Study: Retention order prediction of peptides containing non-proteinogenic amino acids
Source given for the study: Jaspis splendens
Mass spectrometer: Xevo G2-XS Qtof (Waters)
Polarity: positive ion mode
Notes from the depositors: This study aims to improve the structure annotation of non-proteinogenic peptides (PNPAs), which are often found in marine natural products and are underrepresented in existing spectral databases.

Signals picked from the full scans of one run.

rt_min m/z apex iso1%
14.53 130.966 3.4e2 -
14.54 155.984 2.9e2 -
14.54 113.965 2.8e2 -
14.56 146.934 3.4e2 -
14.56 128.950 4.9e2 -
14.56 107.949 3.0e2 -
14.57 100.932 3.1e2 -
14.57 96.966 2.6e2 -
14.58 158.972 3.5e2 -
14.58 96.959 4.2e2 -
14.58 139.964 2.3e2 -
14.58 89.937 3.5e2 -
14.59 89.944 2.8e2 -
14.59 113.959 2.7e2 -
14.59 143.955 3.2e2 -
14.60 97.972 6.1e2 -
14.60 107.952 2.9e2 -
14.60 182.966 2.7e2 -
14.60 100.933 2.7e2 -
14.60 146.942 2.3e2 -
14.61 195.914 2.3e2 -
14.61 97.976 2.8e2 -
14.62 163.938 5.0e2 -
14.62 128.950 3.8e2 -
14.62 117.944 3.0e2 -
14.63 143.960 3.7e2 -
14.63 139.970 2.6e2 -
14.64 128.953 4.1e2 -
14.64 135.947 5.9e2 -
14.64 163.935 5.1e2 -
14.65 146.936 2.9e2 -
14.65 142.961 2.8e2 -
14.65 97.964 2.9e2 -
14.65 113.961 2.6e2 -
14.65 221.090 5.1e2 -
14.66 96.962 3.8e2 -
14.66 132.955 2.9e2 -
14.66 146.942 2.5e2 -
14.66 163.946 3.3e2 -
14.67 131.947 2.7e2 -
